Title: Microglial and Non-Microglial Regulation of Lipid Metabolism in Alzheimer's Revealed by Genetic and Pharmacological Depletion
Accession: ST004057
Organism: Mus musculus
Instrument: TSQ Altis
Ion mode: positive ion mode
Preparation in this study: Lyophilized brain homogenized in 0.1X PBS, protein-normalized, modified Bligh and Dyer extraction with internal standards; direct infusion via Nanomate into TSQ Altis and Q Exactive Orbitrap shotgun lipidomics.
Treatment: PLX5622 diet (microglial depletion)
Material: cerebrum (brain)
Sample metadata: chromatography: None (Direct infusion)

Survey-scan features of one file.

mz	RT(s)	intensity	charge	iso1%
432.4	2	1.5e6	-	-
434.3	2	4.6e5	-	-
501.4	2	1.5e6	-	-
395.2	2	1.2e6	-	-
435.2	2	9.4e5	-	-
490.4	2	6.2e5	-	-
500.3	2	4.3e5	-	-
364.3	3	1.0e6	-	-
590.5	3	1.0e6	-	-
585.6	3	1.0e5	-	-
307.2	4	1.4e6	-	-
461.2	4	1.0e6	1	30
308.1	4	6.4e5	-	-
309.1	5	1.7e6	1	17
336.2	5	8.4e5	-	-
334.3	5	5.4e5	-	-
525.4	5	5.3e5	-	-
456.3	5	3.4e5	-	-
375.2	6	9.5e5	-	-
331.2	6	9.1e5	-	-
330.2	6	7.0e5	-	-
328.3	6	5.2e5	-	-
374.4	6	3.7e5	-	-
482.3	6	2.3e5	-	-
484.3	6	1.0e5	-	-
522.9	6	6.4e4	-	-
417.3	6	1.7e6	1	44
242.2	6	1.3e6	-	-
243.1	6	9.4e5	-	-
246.1	6	8.0e5	-	-
465.3	6	5.7e5	-	-
466.3	6	5.5e5	-	-
464.3	7	8.8e5	-	-
206.0	7	8.7e5	-	-
204.1	7	8.4e5	-	-
205.1	7	8.2e5	-	-
202.2	7	6.5e5	-	-
385.3	7	5.0e5	-	-
586.4	7	1.9e5	-	-
398.3	8	1.1e6	-	-
399.3	8	7.8e5	-	-
244.1	8	7.7e5	-	-
512.4	8	6.6e5	-	-
513.3	8	4.0e5	-	-
514.3	8	2.8e5	-	-
335.1	9	3.5e6	1	23
376.2	9	7.7e5	-	-
334.2	9	3.1e5	-	-
578.7	9	4.2e4	-	-
430.4	10	9.7e5	1	42
325.2	10	9.3e5	-	-
516.4	10	7.6e5	-	-
324.2	10	5.1e5	-	-
224.1	10	4.3e5	-	-
347.2	10	1.6e6	-	-
345.2	10	1.4e6	-	-
348.2	10	9.6e5	-	-
346.3	10	8.6e5	-	-
568.4	10	6.5e5	1	48
365.2	11	1.7e7	1	24
351.2	11	1.4e6	-	-
353.2	11	1.3e6	1	23
352.2	11	8.4e5	-	-
359.2	11	6.9e5	-	-
361.2	11	6.5e5	-	-
357.2	11	6.2e5	-	-
584.4	11	5.5e5	1	43
356.4	11	3.7e5	-	-
517.4	12	1.4e6	-	-
518.3	12	8.2e5	-	-
436.4	12	8.8e4	-	-
206.1	13	1.2e6	-	-
558.5	13	3.6e5	-	-
560.4	14	2.3e6	-	-
562.3	14	1.7e6	1	33
559.4	14	1.5e6	-	-
561.4	14	1.4e6	-	-
432.3	14	1.3e6	-	-
522.4	14	6.6e5	-	-
555.7	14	5.7e4	-	-
344.2	15	2.1e6	-	-
524.0	15	5.8e4	-	-
299.1	16	1.6e6	-	-
302.1	16	1.0e6	-	-
300.1	16	9.3e5	-	-
298.2	16	8.1e5	-	-
296.3	16	2.7e5	-	-
307.2	17	1.6e6	1	16
306.2	17	1.1e6	-	-
414.4	18	4.4e6	1	30
418.2	18	2.1e6	-	-
417.4	18	1.7e6	-	-
416.3	18	1.7e6	-	-
420.2	18	3.5e5	-	-
214.2	18	1.8e6	-	-
480.6	18	7.8e4	-	-
519.0	18	4.9e4	-	-
363.3	19	2.5e6	-	-
364.2	19	1.1e6	-	-
362.2	19	9.7e5	-	-
